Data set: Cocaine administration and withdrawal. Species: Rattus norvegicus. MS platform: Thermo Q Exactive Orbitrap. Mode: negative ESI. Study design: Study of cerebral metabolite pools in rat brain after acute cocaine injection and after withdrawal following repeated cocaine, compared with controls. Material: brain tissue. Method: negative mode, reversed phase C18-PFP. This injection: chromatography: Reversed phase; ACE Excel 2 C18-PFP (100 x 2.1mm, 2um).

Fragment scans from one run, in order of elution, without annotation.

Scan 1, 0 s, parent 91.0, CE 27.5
58.9 4
71.0 6
75.1 1
88.9 3
90.9 100

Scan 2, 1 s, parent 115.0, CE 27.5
59.0 1
71.0 1
97.0 1
115.1 100

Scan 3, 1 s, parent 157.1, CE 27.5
59.1 1
95.2 1
99.1 2
112.9 8
114.0 1
138.0 1
138.9 5
140.0 1
157.0 100

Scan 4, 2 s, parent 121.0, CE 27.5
77.0 5
120.9 100

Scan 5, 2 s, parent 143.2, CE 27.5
55.0 1
96.8 3
99.1 4
114.9 1
123.9 1
125.1 3
143.0 100

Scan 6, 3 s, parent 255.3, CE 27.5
115.8 2
157.2 5
163.2 7
164.9 1
185.1 2
191.8 3
198.8 11
210.9 2
212.0 10
225.3 4
232.0 1
236.0 26
236.9 100
237.7 7
239.1 2
245.6 4
246.3 3
255.0 34

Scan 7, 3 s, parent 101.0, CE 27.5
56.9 2
100.9 100

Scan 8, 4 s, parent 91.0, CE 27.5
59.0 3
70.9 4
88.9 2
91.0 100

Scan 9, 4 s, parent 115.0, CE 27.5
71.0 1
115.1 100

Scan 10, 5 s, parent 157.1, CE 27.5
71.0 1
87.1 1
95.0 1
100.9 1
113.0 7
127.1 2
139.0 5
142.1 1
157.1 100

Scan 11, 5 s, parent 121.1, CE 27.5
77.0 4
93.0 1
120.9 100

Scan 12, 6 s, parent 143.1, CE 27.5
98.0 1
99.0 5
101.1 1
111.0 1
111.9 1
125.0 6
143.0 100

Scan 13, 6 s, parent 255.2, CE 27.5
88.4 6
97.1 1
145.2 3
153.1 3
157.0 2
167.2 1
169.2 3
183.5 3
192.3 3
193.3 13
210.2 6
211.1 24
226.3 6
227.0 4
232.8 3
234.1 14
236.1 64
236.9 100
238.0 24
241.0 2
245.8 10
246.9 1
255.3 41

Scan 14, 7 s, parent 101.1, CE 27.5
56.9 2
73.0 1
101.0 100

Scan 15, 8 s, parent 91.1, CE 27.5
59.0 3
71.0 3
89.0 2
90.9 100

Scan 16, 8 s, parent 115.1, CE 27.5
97.1 1
115.0 100

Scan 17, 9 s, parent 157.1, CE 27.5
95.1 1
112.9 8
118.1 1
139.0 4
157.0 100

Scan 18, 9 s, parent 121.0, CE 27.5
77.1 5
120.9 100

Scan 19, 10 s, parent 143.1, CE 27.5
83.0 1
99.0 4
115.1 1
125.0 5
143.0 100

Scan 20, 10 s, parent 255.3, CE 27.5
153.3 2
157.1 5
167.3 5
172.8 3
182.1 2
183.1 3
197.3 1
199.0 1
201.0 3
210.9 5
222.1 3
222.9 5
225.2 2
232.4 2
236.8 100
237.7 13
238.9 5
244.9 4
245.9 16
246.6 5
255.4 8

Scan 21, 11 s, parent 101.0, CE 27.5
57.1 1
73.0 1
101.1 100

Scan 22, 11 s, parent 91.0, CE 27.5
59.1 2
71.0 5
74.9 1
89.0 2
90.9 100

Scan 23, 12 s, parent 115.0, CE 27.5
70.9 2
96.9 2
114.9 100

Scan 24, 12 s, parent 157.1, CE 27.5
59.0 1
74.9 1
83.0 1
111.0 1
113.0 5
128.1 1
138.1 2
139.0 6
140.8 1
157.0 100

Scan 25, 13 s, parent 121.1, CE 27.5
77.0 4
78.0 1
120.9 100

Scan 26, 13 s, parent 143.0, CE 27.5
59.0 1
86.9 1
98.8 4
113.1 1
114.1 2
114.9 1
125.0 4
143.0 100

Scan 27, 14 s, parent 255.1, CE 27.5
123.0 2
165.0 2
167.1 4
182.7 2
192.1 11
193.1 6
211.0 10
212.2 6
222.2 2
226.7 1
235.7 15
236.8 100
238.0 30
244.6 3
246.5 29
254.8 2
255.5 35

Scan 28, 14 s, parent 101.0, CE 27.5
56.9 2
101.0 100

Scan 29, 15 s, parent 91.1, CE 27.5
59.0 2
70.9 4
88.9 2
90.9 100

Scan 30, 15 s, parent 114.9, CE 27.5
70.9 1
97.0 1
115.0 100

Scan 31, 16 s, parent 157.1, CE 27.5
70.8 1
98.9 1
112.1 1
113.0 7
138.9 7
157.0 100

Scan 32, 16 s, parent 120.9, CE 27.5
76.8 3
121.0 100

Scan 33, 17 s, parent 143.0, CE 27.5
97.0 1
99.0 5
113.9 1
124.9 6
143.1 100

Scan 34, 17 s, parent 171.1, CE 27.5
69.0 1
83.1 2
85.0 1
87.1 1
95.1 2
97.1 4
108.9 3
113.1 2
114.9 3
125.0 8
126.0 6
127.0 29
128.2 1
142.3 1
143.1 2
144.0 1
151.0 2
152.0 3
153.1 15
154.1 1
171.1 100

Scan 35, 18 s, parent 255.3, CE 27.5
99.0 3
142.1 3
152.4 4
165.0 2
170.1 10
180.1 19
181.0 2
193.1 6
209.2 13
210.2 6
211.1 14
219.0 3
222.2 1
226.1 2
227.1 9
232.8 4
236.2 26
237.0 100
237.9 26
238.8 5
245.5 1
246.6 35
255.2 47

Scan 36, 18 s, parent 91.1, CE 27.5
59.0 3
70.8 5
89.0 2
90.9 100

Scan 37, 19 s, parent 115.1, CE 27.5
70.8 2
87.0 1
97.1 1
115.0 100

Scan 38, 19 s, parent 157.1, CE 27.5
85.1 1
96.9 1
99.0 1
110.9 1
113.0 9
128.0 2
138.0 1
139.1 3
157.1 100

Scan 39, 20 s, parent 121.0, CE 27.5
76.9 3
120.9 100

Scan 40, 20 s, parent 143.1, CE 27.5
73.0 1
98.9 3
114.9 3
125.0 4
126.1 1
143.0 100

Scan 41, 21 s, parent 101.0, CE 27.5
100.5 17
101.1 100

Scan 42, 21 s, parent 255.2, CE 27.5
127.2 1
138.9 2
141.3 3
154.3 3
181.1 3
183.3 2
184.9 2
192.1 7
210.9 35
212.5 6
224.0 5
228.1 3
236.0 23
237.0 100
237.9 44
239.0 1
244.9 8
245.5 1
246.2 4
246.8 2
255.0 39

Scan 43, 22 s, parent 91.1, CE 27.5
59.0 3
70.9 6
89.0 2
90.9 100

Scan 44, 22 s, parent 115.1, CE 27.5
70.8 1
97.0 2
115.0 100

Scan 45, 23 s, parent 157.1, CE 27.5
59.0 1
71.1 1
97.0 1
112.9 6
116.9 1
129.0 1
130.0 1
139.0 6
157.1 100

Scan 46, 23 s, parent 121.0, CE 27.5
77.0 3
120.9 100

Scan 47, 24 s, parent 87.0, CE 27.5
87.0 100

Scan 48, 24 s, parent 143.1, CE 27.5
80.9 1
86.0 1
97.1 1
99.0 3
100.0 1
111.0 1
113.0 1
125.0 5
143.0 100

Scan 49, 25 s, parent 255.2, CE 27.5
114.2 2
119.2 4
155.4 1
192.2 1
193.3 12
194.1 1
208.3 2
209.9 6
211.1 12
212.0 7
226.1 3
232.9 2
236.7 100
237.8 7
245.8 5
246.6 5
255.2 44

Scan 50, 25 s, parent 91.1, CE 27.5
59.1 2
70.9 5
75.0 1
89.0 2
91.0 100

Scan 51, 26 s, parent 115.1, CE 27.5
70.9 2
97.0 1
115.0 100
